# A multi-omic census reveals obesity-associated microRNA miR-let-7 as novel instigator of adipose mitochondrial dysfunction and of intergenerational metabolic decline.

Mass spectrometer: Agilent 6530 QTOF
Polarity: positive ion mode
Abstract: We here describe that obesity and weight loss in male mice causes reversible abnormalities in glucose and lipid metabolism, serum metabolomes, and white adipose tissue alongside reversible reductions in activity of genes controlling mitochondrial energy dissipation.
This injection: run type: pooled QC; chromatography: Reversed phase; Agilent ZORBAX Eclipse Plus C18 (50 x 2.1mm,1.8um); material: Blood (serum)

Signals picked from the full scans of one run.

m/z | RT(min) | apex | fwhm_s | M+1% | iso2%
288.181 | 5.49 | 2.6e5 | 2 | 16 | -
271.154 | 5.49 | 2.6e5 | 2 | 14 | 2
293.136 | 5.49 | 1.9e5 | 2 | 15 | 2
309.110 | 5.49 | 1.6e4 | 2 | 16 | 11
332.207 | 5.53 | 4.9e5 | 2 | 17 | 3
337.162 | 5.53 | 2.5e5 | 2 | 16 | 2
315.180 | 5.53 | 1.5e5 | 2 | 17 | 2
353.135 | 5.53 | 2.4e4 | 2 | 16 | 11
376.234 | 5.55 | 4.8e5 | 2 | 20 | 3
381.188 | 5.55 | 1.9e5 | 2 | 18 | 3
359.207 | 5.55 | 6.8e4 | 2 | - | -
397.162 | 5.55 | 2.2e4 | 2 | 22 | 11
302.160 | 5.55 | 5.5e3 | 2 | 22 | -
307.115 | 5.56 | 4.7e3 | 2 | - | -
221.082 | 5.56 | 4.6e3 | 2 | - | -
420.260 | 5.58 | 4.2e5 | 2 | 21 | 4
425.214 | 5.58 | 9.0e4 | 2 | 23 | 5
403.232 | 5.58 | 3.1e4 | 2 | 22 | 5
441.188 | 5.58 | 1.9e4 | 2 | 22 | 14
464.286 | 5.59 | 2.6e5 | 2 | 25 | 5
469.240 | 5.59 | 4.8e4 | 2 | 17 | 5
485.213 | 5.59 | 1.4e4 | 3 | 23 | 13
447.258 | 5.59 | 1.4e4 | 2 | - | -
508.312 | 5.60 | 1.3e5 | 2 | 26 | 5
513.266 | 5.60 | 2.4e4 | 2 | 27 | 5
529.240 | 5.60 | 7.6e3 | 2 | - | -
491.284 | 5.60 | 5.1e3 | 2 | - | -
552.338 | 5.61 | 5.2e4 | 2 | 31 | 7
557.293 | 5.61 | 9.5e3 | 2 | 35 | -
596.362 | 5.62 | 1.8e4 | 2 | 31 | 9
640.389 | 5.63 | 5.4e3 | 2 | 35 | -
244.191 | 5.64 | 1.1e4 | 2 | 17 | -
226.180 | 5.64 | 6.0e3 | 2 | - | -
266.174 | 5.64 | 7.5e3 | 2 | 19 | -
274.274 | 5.71 | 2.2e4 | 2 | 18 | -
193.086 | 5.72 | 4.8e3 | 2 | - | -
175.075 | 5.73 | 7.7e3 | 2 | - | -
290.270 | 5.73 | 4.3e3 | 2 | - | -
365.277 | 5.88 | 9.8e3 | 2 | - | -
343.294 | 5.88 | 9.3e3 | 2 | 26 | -
228.269 | 5.90 | 5.6e4 | 2 | 15 | -
256.300 | 5.91 | 2.7e4 | 2 | 19 | -
616.176 | 5.92 | 7.9e3 | 3 | 44 | -
302.305 | 6.01 | 5.0e3 | 2 | - | -
404.228 | 6.01 | 7.0e3 | 2 | 22 | -
360.202 | 6.02 | 1.0e4 | 2 | 21 | -
316.176 | 6.03 | 1.1e4 | 2 | - | -
250.177 | 6.03 | 4.6e3 | 4 | 17 | -
603.195 | 6.04 | 8.1e3 | 3 | 35 | -
228.195 | 6.04 | 4.7e3 | 4 | - | -
277.106 | 6.04 | 6.2e3 | 2 | - | -
647.222 | 6.07 | 7.2e3 | 4 | 29 | 9
227.126 | 6.10 | 3.5e4 | 2 | 11 | -
205.143 | 6.10 | 1.6e4 | 2 | 11 | -
87.045 | 6.10 | 7.2e3 | 2 | 7 | -
222.170 | 6.11 | 4.8e3 | 2 | - | -
373.273 | 6.13 | 4.3e3 | 2 | - | -
340.357 | 6.18 | 5.5e3 | 2 | 23 | -
304.300 | 6.19 | 5.7e3 | 2 | 23 | -
256.300 | 6.20 | 7.0e4 | 2 | 19 | 2
158.153 | 6.23 | 2.5e4 | 2 | 11 | -
342.372 | 6.24 | 4.6e3 | 2 | 22 | -
244.134 | 6.25 | 8.9e3 | 2 | 18 | -
340.357 | 6.26 | 5.7e3 | 2 | 26 | -
371.327 | 6.31 | 5.4e3 | 2 | 25 | -
298.347 | 6.33 | 5.5e3 | 2 | 25 | -
271.188 | 6.34 | 4.8e3 | 2 | 16 | -
380.256 | 6.37 | 9.8e3 | 3 | 21 | 6
423.236 | 6.39 | 4.5e3 | 5 | - | -
261.149 | 6.40 | 4.8e3 | 2 | - | -
177.055 | 6.42 | 3.2e4 | 2 | 11 | -
223.097 | 6.42 | 2.5e4 | 2 | 13 | -
149.023 | 6.42 | 1.2e4 | 2 | 10 | -
121.051 | 6.44 | 5.8e4 | 73 | 6 | -
922.010 | 6.44 | 1.4e4 | 69 | 20 | -
284.332 | 6.45 | 6.4e3 | 2 | 23 | -
409.176 | 6.46 | 6.0e3 | 2 | 26 | -
235.133 | 6.47 | 5.8e3 | 2 | 18 | -
495.128 | 6.50 | 5.2e3 | 2 | 31 | -
326.378 | 6.52 | 1.7e5 | 2 | 24 | 3
480.235 | 6.55 | 4.8e3 | 5 | 26 | 10
485.190 | 6.55 | 7.5e3 | 4 | 29 | -
501.163 | 6.55 | 5.4e3 | 3 | 30 | 16
430.389 | 6.59 | 5.1e3 | 2 | 30 | -
494.325 | 6.61 | 5.2e3 | 3 | 35 | 9
64.016 | 6.66 | 1.8e4 | 92 | 3 | -
485.190 | 6.68 | 1.1e4 | 4 | 30 | -
480.235 | 6.68 | 6.8e3 | 4 | 39 | -
501.165 | 6.69 | 5.9e3 | 4 | 28 | -
520.340 | 6.69 | 5.4e3 | 2 | 41 | -
337.235 | 6.71 | 1.4e4 | 2 | 17 | -
332.281 | 6.71 | 6.3e3 | 3 | 24 | -
544.340 | 6.76 | 1.3e4 | 2 | 29 | 8
307.189 | 6.76 | 1.1e4 | 5 | 20 | -
302.233 | 6.76 | 4.8e3 | 5 | 22 | -
520.340 | 6.78 | 4.1e4 | 3 | 31 | 6
104.107 | 6.78 | 2.6e4 | 5 | 7 | -
542.322 | 6.78 | 1.4e4 | 3 | 31 | -
101.075 | 6.95 | 4.4e3 | 91 | - | -
496.340 | 6.97 | 6.7e3 | 5 | 28 | -
